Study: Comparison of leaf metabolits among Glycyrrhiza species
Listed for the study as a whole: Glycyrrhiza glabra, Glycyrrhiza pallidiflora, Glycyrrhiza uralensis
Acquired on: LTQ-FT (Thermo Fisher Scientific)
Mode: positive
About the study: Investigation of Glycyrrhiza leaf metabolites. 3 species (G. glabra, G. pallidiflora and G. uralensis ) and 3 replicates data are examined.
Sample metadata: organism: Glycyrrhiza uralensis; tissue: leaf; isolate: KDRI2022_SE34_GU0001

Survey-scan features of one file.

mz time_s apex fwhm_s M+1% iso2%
315.050 2597 1.6e5 9 15 -
371.113 2601 1.2e6 9 20 -
355.119 2601 7.2e5 8 23 -
315.051 2601 1.6e5 8 - -
299.056 2601 1.4e5 7 - -
763.426 2604 1.5e5 13 45 12
376.038 2605 1.9e5 22 15 92
383.222 2605 1.7e5 10 24 -
235.181 2607 1.2e5 7 14 -
386.132 2610 1.6e5 7 - -
235.181 2610 1.2e5 9 - -
774.465 2614 2.8e5 15 43 10
779.421 2614 2.7e5 18 41 11
378.035 2614 1.7e5 8 - -
1123.681 2614 1.4e5 22 71 24
235.181 2614 1.4e5 6 - -
341.139 2617 4.8e5 7 18 -
341.138 2618 4.0e5 7 21 -
378.037 2621 1.4e5 7 - -
329.066 2623 4.8e5 5 21 2
385.119 2626 5.3e5 14 19 2
791.234 2626 1.1e5 15 40 -
386.128 2626 1.1e5 14 - -
385.128 2630 5.5e6 13 16 -
329.066 2630 6.4e5 12 18 2
376.039 2630 1.5e5 26 - -
378.036 2630 1.4e5 7 18 35
328.162 2633 1.3e5 5 - -
383.222 2634 3.7e6 12 21 -
385.130 2634 2.7e6 4 21 -
259.097 2635 1.1e5 10 - -
383.212 2637 3.8e5 9 20 -
383.227 2637 2.8e5 10 - -
327.159 2638 1.1e6 9 23 2
782.465 2638 1.1e5 13 50 -
327.160 2640 6.6e5 5 - -
385.129 2642 4.0e5 5 - -
609.281 2646 2.5e5 17 44 7
384.227 2646 2.0e5 7 - -
378.035 2646 1.4e5 18 14 35
1123.681 2646 1.1e5 13 66 22
383.221 2651 2.5e6 8 - -
385.229 2652 1.3e5 6 - -
378.036 2653 1.2e5 14 - -
259.097 2656 1.4e5 5 - -
327.161 2659 3.6e5 5 - -
384.221 2659 1.8e5 15 27 7
383.222 2660 9.0e6 12 18 2
315.159 2660 1.9e5 13 22 -
327.159 2661 3.5e5 13 - -
259.097 2662 2.7e5 8 15 -
442.257 2664 1.1e5 14 - -
367.227 2665 1.1e5 9 29 -
341.139 2668 1.7e5 12 20 -
451.285 2669 1.3e6 8 33 4
442.260 2669 1.0e6 7 32 4
871.443 2669 3.9e5 8 48 11
866.488 2669 3.3e5 8 50 13
447.215 2669 2.9e5 10 26 -
451.282 2669 1.7e5 14 29 8
378.036 2669 1.5e5 10 - -
376.038 2669 1.5e5 35 - -
259.097 2669 1.5e5 7 - -
425.234 2669 1.2e5 4 16 -
369.170 2669 1.0e5 7 - -
779.419 2673 1.4e5 10 50 14
383.223 2680 3.8e5 11 - -
775.426 2681 1.1e5 24 43 9
479.280 2681 1.0e5 8 25 -
235.181 2681 1.0e5 13 19 -
339.123 2684 1.9e5 10 24 -
378.037 2684 1.4e5 6 - -
378.035 2687 1.4e5 50 - -
235.181 2688 1.1e5 13 - -
497.312 2696 1.0e5 10 31 -
532.349 2698 4.0e5 12 29 4
537.304 2698 3.1e5 13 32 4
1051.620 2698 1.1e5 10 61 18
367.227 2704 3.6e5 11 26 3
376.038 2705 1.2e5 10 17 -
367.228 2706 4.0e5 4 23 -
385.129 2706 2.9e5 9 19 -
479.280 2708 1.9e5 10 32 5
376.038 2709 1.2e5 11 - -
383.222 2714 3.1e5 7 25 -
369.134 2715 2.7e5 6 26 -
425.196 2725 1.3e6 10 26 3
451.285 2725 1.8e5 9 25 5
378.036 2725 1.4e5 10 14 -
425.199 2731 4.5e5 5 - -
451.286 2731 2.0e5 8 22 -
376.040 2731 1.7e5 5 17 -
235.181 2731 1.3e5 8 - -
383.223 2731 1.0e5 5 - -
877.495 2736 2.5e5 15 51 14
609.281 2736 2.3e5 87 45 -
861.500 2736 1.7e5 11 52 18
376.038 2736 1.3e5 9 - -
893.490 2736 1.1e5 18 52 12
235.181 2736 1.1e5 25 - -
